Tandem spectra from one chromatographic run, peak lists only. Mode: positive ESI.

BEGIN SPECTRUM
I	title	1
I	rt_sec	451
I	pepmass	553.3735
170.9985/31
190.0359/29
198.0716/28
216.8371/32
276.0423/27
284.1548/33
296.2253/33
357.0197/42
378.9977/29
550.4127/100
551.0823/34
551.1237/29
551.2037/42
551.4363/42
END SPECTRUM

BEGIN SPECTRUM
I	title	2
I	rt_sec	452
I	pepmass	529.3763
123.1163/98
140.1382/100
197.9758/77
209.0999/88
245.2118/96
327.2333/90
344.2592/81
376.0743/75
427.3066/92
483.3658/90
483.4227/71
484.3684/79
486.3240/96
497.8071/73
END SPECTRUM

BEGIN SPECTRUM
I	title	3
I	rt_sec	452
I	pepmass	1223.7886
240.9590/13
252.0816/8
277.1069/9
409.1432/12
411.1383/24
412.1530/10
547.2749/8
577.3351/100
578.3365/23
579.3375/36
580.3276/10
709.3768/27
710.3852/9
711.3771/9
END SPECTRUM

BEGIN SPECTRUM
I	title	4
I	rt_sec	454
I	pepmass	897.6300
95.0884/13
226.9536/16
352.1176/12
375.9006/12
384.2227/18
385.1837/13
418.2870/15
464.7289/12
537.3915/100
538.3988/29
539.3669/13
539.3998/21
709.3738/12
895.6064/15
END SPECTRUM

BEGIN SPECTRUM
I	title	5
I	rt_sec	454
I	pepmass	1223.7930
242.9549/9
409.1476/20
410.1449/10
411.1481/8
577.3309/100
577.4019/8
578.3436/34
579.3312/40
580.3404/26
581.3321/11
709.3736/17
709.3859/28
710.3881/10
711.3703/10
END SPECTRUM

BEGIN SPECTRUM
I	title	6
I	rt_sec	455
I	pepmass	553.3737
107.9711/51
129.9918/51
158.9646/44
184.8946/49
247.0762/34
313.1631/44
339.0943/40
369.1974/39
505.9133/39
518.3307/41
519.8312/45
550.3666/46
550.6259/100
551.4247/39
END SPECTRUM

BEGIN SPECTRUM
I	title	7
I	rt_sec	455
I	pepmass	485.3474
116.1059/28
129.9873/27
211.1918/14
304.1802/22
395.3832/17
426.1886/14
427.3110/22
465.4503/15
478.9263/3
479.8981/13
480.2993/5
480.8229/9
483.1168/14
485.3479/100
END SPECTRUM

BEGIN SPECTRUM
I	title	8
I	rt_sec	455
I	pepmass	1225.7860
240.9613/8
241.9659/13
409.1463/18
411.1479/17
538.3953/14
577.3344/100
578.3408/30
579.3358/53
580.3311/26
581.3417/10
709.3859/32
710.3848/20
711.3815/18
712.3810/9
END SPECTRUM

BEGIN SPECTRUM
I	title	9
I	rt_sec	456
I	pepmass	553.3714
125.0609/64
147.0536/60
174.1228/49
188.2221/48
192.8872/52
298.3407/60
332.1377/43
369.2101/43
372.2096/46
483.2790/47
518.3582/41
550.6429/100
551.4232/76
551.6332/84
END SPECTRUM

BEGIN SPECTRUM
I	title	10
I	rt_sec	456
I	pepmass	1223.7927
240.9569/11
246.2043/9
409.1488/24
411.1400/24
537.4014/16
576.7992/9
577.3370/100
578.3441/31
579.3361/51
580.3401/12
581.3382/9
709.3883/13
710.3906/22
711.3694/10
END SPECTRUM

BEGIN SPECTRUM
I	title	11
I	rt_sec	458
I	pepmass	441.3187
149.0639/39
158.9724/32
161.0848/39
162.1374/36
165.0573/43
169.0730/35
184.8922/37
201.1647/41
203.1456/37
249.2432/34
325.2139/37
438.2383/38
439.2253/30
441.3228/100
END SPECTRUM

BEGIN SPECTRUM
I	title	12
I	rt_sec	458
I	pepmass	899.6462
217.1779/5
238.9357/6
287.1194/6
314.1048/6
335.1738/5
385.1768/8
385.2275/16
423.2567/5
532.1294/5
537.3939/100
538.3969/43
539.3971/22
540.4003/10
667.3763/5
END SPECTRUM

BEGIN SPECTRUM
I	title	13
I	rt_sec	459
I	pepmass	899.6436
95.0790/4
320.8716/4
327.2166/4
334.2420/3
362.9193/3
369.1718/4
387.2504/3
508.2141/4
526.3107/3
537.2323/4
537.3967/100
538.3998/42
539.4011/18
540.3970/8
END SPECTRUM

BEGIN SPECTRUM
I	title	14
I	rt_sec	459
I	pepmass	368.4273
149.1759/11
150.0913/9
170.7960/22
184.8844/25
266.1850/22
283.0435/19
291.0621/16
311.2335/19
322.3028/22
322.9964/21
324.3105/22
325.1928/19
356.2205/18
368.4233/100
END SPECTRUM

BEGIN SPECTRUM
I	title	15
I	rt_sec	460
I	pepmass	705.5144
95.0849/16
116.1041/15
169.0318/15
189.1467/14
196.9781/14
261.1306/13
313.8513/20
368.2012/14
537.4103/16
635.3831/14
651.0255/16
671.4556/15
703.4659/14
705.5149/100
END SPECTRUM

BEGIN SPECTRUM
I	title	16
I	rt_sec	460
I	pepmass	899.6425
135.0462/6
146.9818/6
184.8896/6
252.8849/6
333.2855/6
385.1749/6
406.8640/9
407.1608/7
517.4352/6
536.9383/7
537.3961/100
538.3956/39
539.3948/20
540.3842/7
END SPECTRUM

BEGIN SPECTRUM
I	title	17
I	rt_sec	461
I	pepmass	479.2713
144.0954/8
185.1550/12
198.7866/8
210.1956/13
268.7823/12
326.7701/11
337.2103/13
364.1600/13
385.3528/14
389.8197/11
397.2781/12
432.7187/8
437.3432/10
479.2712/100
END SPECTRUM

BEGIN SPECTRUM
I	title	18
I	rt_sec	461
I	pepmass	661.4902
261.0242/12
329.1092/11
332.2725/10
367.6855/11
439.2057/14
442.3312/10
550.3914/14
601.3499/12
615.3995/12
626.9274/12
659.3575/15
659.4310/10
659.4994/10
661.4904/100
END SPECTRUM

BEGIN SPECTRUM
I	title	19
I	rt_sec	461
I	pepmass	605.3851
148.1138/12
149.0470/13
181.0881/13
207.1366/18
226.9531/15
230.0791/12
354.2133/15
463.4869/14
516.3582/13
537.3995/100
538.4004/27
539.3943/16
603.4154/18
603.4586/20
END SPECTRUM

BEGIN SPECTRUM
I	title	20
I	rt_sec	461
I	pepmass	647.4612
147.1177/28
189.1684/17
283.1672/16
291.1115/45
292.1141/18
309.0985/17
344.1902/16
346.0352/17
385.2344/24
441.2740/24
485.3341/19
592.3885/19
645.4948/21
647.4621/100
END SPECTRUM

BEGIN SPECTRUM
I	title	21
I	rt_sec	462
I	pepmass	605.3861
185.8813/12
208.2235/13
230.1182/13
232.8526/12
299.2888/11
369.2134/15
381.1212/11
457.1284/16
492.3039/11
512.1604/15
537.3300/11
537.3954/100
538.3992/29
539.3989/32
END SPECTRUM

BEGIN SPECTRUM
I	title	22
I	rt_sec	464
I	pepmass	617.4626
105.0628/15
168.9430/21
190.9216/16
240.9623/100
241.9603/19
242.9592/40
409.1547/29
410.1674/18
411.1423/21
577.3307/40
578.3416/17
579.3411/41
615.4218/17
617.4631/89
END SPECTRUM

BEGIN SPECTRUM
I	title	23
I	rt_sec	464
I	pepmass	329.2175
130.9538/61
131.0016/49
136.9279/48
144.9357/48
146.9338/48
162.9339/91
162.9545/52
164.9306/100
170.9597/62
180.9491/66
182.9465/97
184.0489/56
216.9868/55
230.9977/52
END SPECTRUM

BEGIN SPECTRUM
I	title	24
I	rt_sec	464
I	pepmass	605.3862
151.1243/10
279.0194/12
282.2769/11
307.1665/11
344.1163/11
419.2250/12
442.6870/9
462.9771/13
537.3928/100
538.3905/42
539.3909/11
540.3702/11
568.8043/14
603.4054/30
END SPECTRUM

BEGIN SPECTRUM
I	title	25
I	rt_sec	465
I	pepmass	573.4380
111.1188/8
175.1171/9
240.9626/11
241.9539/9
246.1014/9
294.1700/9
349.1667/9
361.6799/10
366.2405/10
377.1797/9
390.2006/11
409.1390/9
570.3786/11
573.4399/100
END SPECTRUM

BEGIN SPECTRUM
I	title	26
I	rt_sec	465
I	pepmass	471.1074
116.0533/46
118.0485/13
152.8836/16
171.1105/15
171.9812/23
172.1152/100
173.1136/34
173.1551/14
174.1062/15
175.9582/13
207.1364/13
267.9962/18
284.0484/16
286.0345/12
END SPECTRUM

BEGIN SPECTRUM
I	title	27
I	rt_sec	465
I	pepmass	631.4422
130.0646/26
183.9218/17
215.0992/19
227.0998/19
357.0692/19
406.6950/22
461.2653/17
490.5918/26
513.2913/18
563.3833/33
572.3859/18
612.4203/24
628.3876/19
631.4410/100
END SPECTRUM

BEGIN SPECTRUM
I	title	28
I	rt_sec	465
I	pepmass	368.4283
113.0976/17
140.9848/26
142.1594/23
226.9499/22
274.0842/30
284.3000/22
294.1222/31
324.3271/29
360.6662/17
361.0745/13
361.9297/10
366.1182/21
366.3201/19
368.4238/100
END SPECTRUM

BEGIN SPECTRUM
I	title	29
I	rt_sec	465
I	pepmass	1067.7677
144.9255/27
225.0738/22
331.0579/23
391.0542/20
539.3663/22
540.4207/21
543.3627/22
549.3475/21
551.4070/55
553.3659/100
554.3763/70
555.3765/32
557.3605/21
847.5785/26
END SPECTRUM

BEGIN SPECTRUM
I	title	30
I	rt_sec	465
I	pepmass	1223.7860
240.9612/24
242.9555/15
362.9225/15
409.2437/15
410.1676/15
538.4030/32
577.3369/100
578.3440/65
579.3355/92
579.4814/16
580.3408/23
709.3865/46
710.3896/17
712.3732/15
END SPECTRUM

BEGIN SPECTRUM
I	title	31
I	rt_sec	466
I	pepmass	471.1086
97.1177/9
99.0395/9
116.0516/59
116.0824/9
128.1455/8
128.1716/8
133.0367/8
156.8739/8
172.0099/9
172.1144/100
173.1181/18
174.1112/14
286.0457/9
288.0428/14
END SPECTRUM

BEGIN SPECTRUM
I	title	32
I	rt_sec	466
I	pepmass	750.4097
213.0472/6
331.1491/6
426.2795/7
471.1629/7
473.1644/9
488.7552/6
613.9874/6
693.3508/17
694.3489/13
695.3447/11
709.3792/100
710.3856/49
711.3774/54
712.3813/34
END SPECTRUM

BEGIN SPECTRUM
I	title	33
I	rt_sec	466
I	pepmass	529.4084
104.9995/21
108.0499/18
115.0170/17
125.0966/13
138.1281/13
143.0172/62
161.0292/21
189.0617/21
197.0838/16
315.2697/14
522.3220/13
526.2640/13
527.3832/15
529.4101/100
END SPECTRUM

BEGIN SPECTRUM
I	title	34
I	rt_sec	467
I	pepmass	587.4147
210.1088/25
251.1319/26
255.2362/29
287.1495/25
309.3297/24
331.1411/27
365.1553/20
371.1700/37
380.8802/20
463.3064/22
464.2108/32
559.5146/22
583.8896/20
587.4125/100
END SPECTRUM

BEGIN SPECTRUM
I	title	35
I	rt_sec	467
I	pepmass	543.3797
158.0727/30
159.9500/36
162.9333/30
181.9540/31
183.0495/40
247.0167/33
329.1111/37
331.9855/34
347.1315/34
371.2122/30
540.3933/100
541.3411/36
541.3958/41
541.4341/45
END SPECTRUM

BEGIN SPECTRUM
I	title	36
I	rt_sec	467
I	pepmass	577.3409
109.9595/29
137.0518/33
168.9323/46
170.9278/25
180.9459/29
188.9448/40
222.9617/26
224.9513/28
226.9618/27
240.8221/27
240.9583/90
242.9575/60
243.9548/25
409.1528/100
END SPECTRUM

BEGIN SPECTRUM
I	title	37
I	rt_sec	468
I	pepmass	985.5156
116.0525/28
172.1162/64
173.1183/20
268.0265/8
270.0234/6
286.0353/12
287.0406/6
288.0308/5
471.1058/100
472.1074/27
473.1027/76
474.1034/18
475.0933/8
537.3932/7
END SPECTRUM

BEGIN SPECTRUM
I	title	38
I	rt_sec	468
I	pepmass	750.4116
213.0442/7
303.2368/8
447.1628/6
487.2247/8
489.1850/6
677.3128/7
693.3509/23
694.3347/7
695.3420/18
709.3811/100
710.3816/39
711.3789/53
712.3799/25
713.3961/11
END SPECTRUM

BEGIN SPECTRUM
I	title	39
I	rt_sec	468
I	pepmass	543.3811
180.9521/17
234.0261/16
240.9547/16
252.9675/18
300.6741/16
306.9703/22
329.1103/17
331.1096/16
431.2452/18
524.6257/20
540.3286/17
540.3952/38
541.3810/24
543.3854/100
END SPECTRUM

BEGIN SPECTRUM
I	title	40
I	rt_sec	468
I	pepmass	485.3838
122.0917/20
130.0758/20
251.2768/20
257.0676/19
273.0240/13
302.3502/18
355.1909/15
402.3792/13
449.6691/19
482.2730/21
482.6665/11
483.2745/18
483.3384/17
485.3835/100
END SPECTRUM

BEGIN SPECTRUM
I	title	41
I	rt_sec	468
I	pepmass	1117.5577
128.1472/8
143.0172/11
172.1150/60
286.0283/9
288.0322/9
471.1042/100
472.1090/18
473.1031/46
474.1042/29
475.1010/18
476.0895/9
537.3942/100
538.3983/22
539.4156/17
END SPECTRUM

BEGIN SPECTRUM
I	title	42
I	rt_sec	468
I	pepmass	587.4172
125.0987/76
242.2200/63
281.2942/58
310.3308/83
393.2175/53
429.2924/54
468.9135/88
487.0841/61
505.3630/100
517.3526/66
545.3729/64
549.6060/58
559.4153/64
585.4081/53
END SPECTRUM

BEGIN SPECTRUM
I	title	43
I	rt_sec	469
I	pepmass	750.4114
263.1109/8
331.1545/9
615.4066/8
631.4065/8
653.3210/22
654.3270/9
693.3470/21
694.3500/16
695.3444/14
709.3781/100
710.3831/63
711.3780/53
712.3803/19
713.3849/12
END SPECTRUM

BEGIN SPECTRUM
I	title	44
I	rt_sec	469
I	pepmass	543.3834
132.1448/14
160.9200/13
178.9403/15
181.0573/16
210.9716/13
217.9932/14
232.9836/13
275.0536/14
289.0844/13
433.7524/15
496.3598/18
540.3953/62
541.3980/21
543.3846/100
END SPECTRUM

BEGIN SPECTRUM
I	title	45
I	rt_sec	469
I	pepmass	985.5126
116.0540/20
128.1429/16
172.1138/69
173.1164/12
268.0291/8
271.0242/7
286.0357/8
288.0363/9
370.4214/7
471.1042/100
472.1067/34
473.0997/84
474.1036/21
475.0999/6
END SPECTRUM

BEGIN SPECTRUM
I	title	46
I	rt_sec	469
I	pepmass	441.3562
151.0894/91
153.0431/70
189.1621/65
194.9292/67
219.1997/81
285.7775/37
287.1958/47
367.7029/100
438.5032/63
439.2203/51
END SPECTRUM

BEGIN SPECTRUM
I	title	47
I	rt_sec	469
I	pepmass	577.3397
168.9384/80
170.9413/46
180.9453/44
186.9513/95
225.1476/49
240.9575/86
242.9613/100
243.9478/47
409.1468/66
411.1419/73
412.1342/45
535.8480/38
575.4037/51
577.3419/65
END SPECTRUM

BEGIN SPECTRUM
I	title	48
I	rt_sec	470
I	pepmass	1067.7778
133.0914/24
184.1264/19
252.8783/20
313.1837/18
537.3900/41
551.4056/51
553.3683/100
554.3740/34
554.3812/24
555.3500/39
555.3896/25
555.4995/18
556.3395/33
557.4150/24
END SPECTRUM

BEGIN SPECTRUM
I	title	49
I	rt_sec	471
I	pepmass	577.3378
126.9218/40
168.9383/74
169.9382/37
188.9495/65
240.9599/100
242.9508/96
272.7051/40
407.6907/48
409.1434/44
410.1417/38
574.4421/49
575.3901/40
575.4200/45
577.3341/87
END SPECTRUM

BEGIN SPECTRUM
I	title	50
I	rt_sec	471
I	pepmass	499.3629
127.0362/21
171.8323/20
176.1958/30
226.8927/22
226.9467/20
256.2577/19
369.2113/27
381.1946/22
430.8196/21
452.7046/20
480.0466/25
496.7115/23
497.5014/23
499.3608/100
END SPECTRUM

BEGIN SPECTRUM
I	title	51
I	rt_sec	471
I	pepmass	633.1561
122.0961/30
194.1220/27
223.0656/39
268.9921/32
281.0573/29
283.0528/26
295.0990/26
303.0602/29
334.7799/30
336.2381/34
379.2192/34
586.4296/27
630.2944/29
633.1578/100
END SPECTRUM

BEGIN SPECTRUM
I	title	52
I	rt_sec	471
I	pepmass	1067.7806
120.9705/21
281.9322/24
418.0108/22
483.3796/22
505.2870/22
518.1724/22
537.3899/35
538.3882/34
539.4537/25
551.3422/22
551.3981/21
553.3746/100
554.3698/73
555.3759/59
END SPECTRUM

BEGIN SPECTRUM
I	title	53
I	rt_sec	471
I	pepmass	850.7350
99.0830/22
116.9202/24
133.0274/22
135.1177/19
143.0155/100
163.1525/23
221.1109/19
238.9938/26
269.9055/23
319.2968/31
330.2062/20
335.2207/27
338.3398/32
537.4002/31
END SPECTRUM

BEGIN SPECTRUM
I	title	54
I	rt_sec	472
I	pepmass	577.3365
143.0125/21
167.1428/24
168.9359/57
178.9331/40
186.9433/20
188.9467/21
194.1861/22
202.7657/24
240.9651/100
242.9575/41
409.1404/43
508.3886/24
575.3232/25
577.3416/21
END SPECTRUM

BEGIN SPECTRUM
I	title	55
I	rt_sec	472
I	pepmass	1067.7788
313.1866/8
333.0784/10
345.8998/9
358.7753/8
413.3531/8
500.3341/8
537.3963/17
552.4188/14
553.3745/100
554.3737/40
555.3609/21
556.3735/9
872.6193/8
963.3025/9
END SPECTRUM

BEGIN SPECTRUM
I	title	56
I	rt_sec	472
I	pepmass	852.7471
114.0926/29
115.0206/46
143.0173/100
145.0143/29
202.8564/30
243.1320/39
269.9681/36
295.2910/34
321.3278/30
335.2117/35
337.1241/35
337.1737/34
430.9320/33
537.4255/47
END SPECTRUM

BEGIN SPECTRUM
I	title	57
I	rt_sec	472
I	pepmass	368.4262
229.1803/11
267.9248/11
286.0110/11
301.2479/9
303.7332/15
337.8757/18
354.1796/15
365.1975/9
368.4210/100
END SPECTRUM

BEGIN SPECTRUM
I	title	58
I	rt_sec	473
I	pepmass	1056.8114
537.3971/100
538.4008/94
539.3998/51
540.3998/15
541.3973/4
END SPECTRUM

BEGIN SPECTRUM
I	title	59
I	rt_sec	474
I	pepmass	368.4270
148.1319/100
156.1814/69
160.9204/84
284.2996/61
291.2615/27
324.3345/69
338.1713/51
343.7316/31
366.2095/67
END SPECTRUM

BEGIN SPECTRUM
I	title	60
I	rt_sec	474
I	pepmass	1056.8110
537.3960/82
538.3992/100
539.3975/48
540.4004/12
541.3988/3
END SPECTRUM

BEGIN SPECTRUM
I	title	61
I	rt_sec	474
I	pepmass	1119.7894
172.1152/7
269.0297/4
330.3335/4
427.1794/4
460.9483/4
471.1107/10
472.1054/6
473.0992/6
474.1085/6
503.2263/4
537.3936/100
538.4003/29
539.3981/10
540.3931/6
END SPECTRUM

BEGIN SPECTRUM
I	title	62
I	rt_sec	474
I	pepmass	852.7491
96.0633/18
100.1079/18
143.0176/100
143.1290/24
144.0225/42
145.0103/33
161.0248/22
162.0256/21
319.3144/22
329.2138/33
330.2092/25
338.3543/30
537.3854/20
784.5139/19
END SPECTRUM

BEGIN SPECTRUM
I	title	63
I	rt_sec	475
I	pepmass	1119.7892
172.1124/9
173.1152/3
243.9422/4
369.1975/4
471.0999/14
473.1082/7
494.3013/5
530.2982/3
537.3935/100
537.4849/3
538.3988/37
539.3989/13
540.3951/5
605.4162/4
END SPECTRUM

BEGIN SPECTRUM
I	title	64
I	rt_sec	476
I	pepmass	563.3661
118.0744/26
150.9872/27
161.0569/31
179.0711/49
197.0857/39
198.0937/27
212.1707/29
228.1296/23
253.0816/23
304.1631/26
393.2414/24
560.3953/54
561.3842/100
563.3691/88
END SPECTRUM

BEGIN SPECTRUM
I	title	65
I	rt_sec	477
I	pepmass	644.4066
117.0752/21
130.1603/28
147.1138/21
207.1414/22
234.1480/37
235.0544/26
280.1662/32
291.1121/44
347.1771/36
348.1889/34
441.2859/21
538.3911/26
642.4238/100
644.4086/38
END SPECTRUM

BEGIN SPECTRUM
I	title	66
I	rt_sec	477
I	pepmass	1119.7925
116.0610/5
265.9701/6
286.0274/5
375.1106/4
471.1186/6
472.1060/5
535.2048/4
537.3967/100
537.4928/5
538.3970/33
539.3889/19
539.4033/10
607.3475/5
945.5438/4
END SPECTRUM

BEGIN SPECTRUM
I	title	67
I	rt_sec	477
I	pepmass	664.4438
146.8896/30
200.2538/33
220.0654/54
248.0386/98
249.0444/43
264.0376/63
266.0502/100
268.0528/35
292.0281/67
348.7798/30
363.1764/30
383.1635/35
391.1266/37
439.2050/30
END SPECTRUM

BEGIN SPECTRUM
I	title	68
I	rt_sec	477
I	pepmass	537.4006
282.2786/1
369.2045/3
370.2094/1
371.1973/1
383.9002/1
502.7492/1
537.3972/100
END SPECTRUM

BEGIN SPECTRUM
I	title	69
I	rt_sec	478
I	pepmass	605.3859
248.8440/10
311.2787/11
356.3173/11
397.2417/10
534.3624/11
537.3963/100
538.3970/41
539.4000/20
540.3859/10
557.3884/11
560.3527/10
600.7585/11
602.4671/11
603.4078/17
END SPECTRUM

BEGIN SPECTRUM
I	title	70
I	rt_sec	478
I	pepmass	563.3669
109.1034/52
144.0235/61
151.0776/58
161.0569/63
187.1505/63
197.0809/55
235.1053/66
264.1749/75
304.2603/76
416.6529/79
449.2810/54
480.2081/55
560.3809/62
561.3964/100
END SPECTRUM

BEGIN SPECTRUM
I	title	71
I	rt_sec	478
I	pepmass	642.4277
109.0992/19
121.0143/19
122.9907/19
130.1576/35
187.1149/20
201.1250/21
221.0992/19
240.8282/20
260.1306/20
283.2679/21
480.2691/26
537.3911/25
559.4163/22
642.4277/100
END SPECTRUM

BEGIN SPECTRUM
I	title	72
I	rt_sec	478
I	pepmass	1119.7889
172.1249/9
279.2119/5
343.7319/4
403.4861/4
413.1138/5
471.1121/12
472.1143/6
473.1018/7
529.2449/5
537.3961/100
537.6109/5
538.3990/37
539.3893/9
1056.7959/4
END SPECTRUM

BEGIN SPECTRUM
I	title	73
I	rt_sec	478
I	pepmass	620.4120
123.0812/11
147.1140/12
152.9623/11
168.9299/25
240.9608/100
242.1891/11
242.9580/58
409.1512/61
410.1510/23
577.3340/38
578.3464/26
579.3297/30
618.4651/12
620.4131/35
END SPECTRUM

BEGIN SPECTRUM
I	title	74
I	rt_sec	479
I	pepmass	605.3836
256.2384/9
310.3096/16
386.6735/9
403.0300/11
421.1659/11
467.6512/9
488.3541/10
537.3943/100
538.4013/28
539.3698/9
539.4014/8
540.3937/8
541.1973/12
603.4303/9
END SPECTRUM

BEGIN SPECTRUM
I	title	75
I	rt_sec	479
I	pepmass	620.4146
168.9434/18
186.9527/18
240.9611/94
241.9588/24
242.9573/77
329.1183/14
409.1447/38
410.1577/16
411.1476/16
411.1555/16
577.3347/21
578.3398/19
579.3364/18
620.4100/100
END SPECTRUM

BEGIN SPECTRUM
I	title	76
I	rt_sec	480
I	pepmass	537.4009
132.8620/1
135.1174/1
223.1038/1
340.0804/1
352.8236/1
361.8492/1
364.0067/1
369.2056/4
419.9124/1
447.2658/1
495.2965/1
509.3699/1
525.7239/1
537.3956/100
END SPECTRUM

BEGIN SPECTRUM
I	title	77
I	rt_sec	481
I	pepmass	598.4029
144.0814/12
178.9948/19
179.1108/9
247.0133/11
311.2987/10
319.2393/9
365.2337/18
412.2189/9
505.3755/10
537.3963/15
538.3899/11
553.8873/9
596.3812/10
598.3973/100
END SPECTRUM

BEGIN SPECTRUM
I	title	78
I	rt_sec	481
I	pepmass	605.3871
129.9848/11
282.1823/11
324.8816/12
481.8483/11
490.2995/12
517.3924/23
529.9811/10
535.2311/11
537.3236/14
537.3953/100
538.3915/51
539.3931/30
540.3544/12
603.4084/20
END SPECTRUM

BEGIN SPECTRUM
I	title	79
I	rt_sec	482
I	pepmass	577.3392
108.9348/37
122.0959/36
167.0984/52
168.9331/61
170.9382/64
178.9298/76
240.9613/100
242.9539/98
307.0154/39
397.1972/37
409.1500/46
411.1447/38
575.3765/57
575.7726/38
END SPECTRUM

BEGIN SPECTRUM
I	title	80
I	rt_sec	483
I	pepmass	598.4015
140.0643/10
225.1090/10
330.7383/11
340.3521/13
365.2385/18
373.2502/10
449.2505/16
506.3514/12
525.1810/14
562.3555/11
565.6926/12
595.5051/16
596.3923/17
598.3992/100
END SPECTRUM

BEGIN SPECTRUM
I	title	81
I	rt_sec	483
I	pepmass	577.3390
168.9353/19
170.9360/16
186.9482/24
203.8352/16
224.9392/16
240.9595/100
242.9621/36
269.1343/18
409.1487/16
411.1454/20
412.1623/24
489.3401/19
556.3315/20
575.3632/36
END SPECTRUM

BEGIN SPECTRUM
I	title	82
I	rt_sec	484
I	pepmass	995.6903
189.0230/8
472.1299/8
477.3270/10
477.3707/7
478.3179/11
478.4127/7
479.3360/15
480.3286/7
481.2836/16
493.7484/7
518.8657/7
537.3918/100
538.4083/28
540.3928/14
END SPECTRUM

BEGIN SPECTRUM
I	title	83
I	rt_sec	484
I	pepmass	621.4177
165.9378/38
240.9592/98
241.9632/31
242.9568/71
409.1402/37
411.1441/70
537.3796/40
537.3896/36
577.3290/62
578.3409/58
579.3234/32
580.3337/43
619.3873/33
621.4233/100
END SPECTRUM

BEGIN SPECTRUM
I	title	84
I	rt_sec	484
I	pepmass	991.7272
172.1241/12
174.1085/12
362.2366/13
365.1740/14
388.1859/11
473.1047/28
474.3596/15
475.3549/11
476.1017/11
477.3146/23
478.3159/12
537.2462/14
537.3950/100
538.4047/16
END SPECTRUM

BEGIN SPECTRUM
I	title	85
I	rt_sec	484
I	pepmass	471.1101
116.0535/70
171.0715/30
172.1158/100
173.1195/86
174.0829/35
178.8717/26
215.9506/26
232.0970/56
270.2427/32
323.1676/29
329.1306/28
361.1994/27
469.3732/29
471.1066/36
END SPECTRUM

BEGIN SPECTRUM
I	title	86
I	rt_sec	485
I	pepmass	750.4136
519.2592/8
577.3361/12
637.2748/8
693.3449/15
694.3195/9
694.3655/16
695.3442/27
709.3871/100
709.4609/12
710.3836/32
711.3695/42
712.3934/14
747.5776/9
748.4917/13
END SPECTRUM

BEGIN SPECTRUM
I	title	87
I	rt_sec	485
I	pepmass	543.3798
130.9491/33
180.9448/40
181.0692/37
210.9785/29
222.9707/34
222.9895/28
232.9954/28
331.1087/45
349.3192/32
474.1218/29
540.3980/100
541.3234/30
541.4244/44
543.3796/42
END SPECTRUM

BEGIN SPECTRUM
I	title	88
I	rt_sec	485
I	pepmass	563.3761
281.2979/31
295.0343/30
314.9095/31
349.1816/32
495.2847/27
500.3723/32
505.2965/27
510.1264/29
532.3615/49
532.8641/29
560.4662/29
560.8621/34
561.3984/86
563.3798/100
END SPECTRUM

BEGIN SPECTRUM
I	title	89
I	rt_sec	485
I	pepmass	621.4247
168.9395/35
240.9582/86
241.9598/22
242.9605/100
409.1511/75
411.1463/36
537.3960/57
577.3310/46
578.3452/54
579.3336/44
580.3333/25
618.4328/22
619.4286/22
621.4191/100
END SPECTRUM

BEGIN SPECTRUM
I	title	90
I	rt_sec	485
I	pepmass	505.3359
155.0718/26
168.9539/48
185.8895/33
186.8867/29
191.0013/29
242.1738/23
253.8708/29
284.3303/29
447.3766/25
486.4217/32
503.3234/29
503.3984/28
503.4415/32
505.3369/100
END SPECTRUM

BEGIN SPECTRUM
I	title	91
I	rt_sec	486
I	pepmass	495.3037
156.0817/3
195.0961/4
224.9567/5
247.3043/3
270.3302/3
359.0643/3
399.6683/4
402.3546/3
459.1846/4
479.2828/4
479.3177/4
479.4223/3
493.2985/6
495.2993/100
END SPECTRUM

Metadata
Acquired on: maXis
Study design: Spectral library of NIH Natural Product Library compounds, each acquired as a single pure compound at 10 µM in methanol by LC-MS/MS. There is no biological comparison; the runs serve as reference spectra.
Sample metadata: run type: standard; method: Bruker maXis qTOF, positive ESI, C18 reversed phase LC-MS/MS; material: natural product library compound MLS000737867
Project: NIH Natural Products Library
Repository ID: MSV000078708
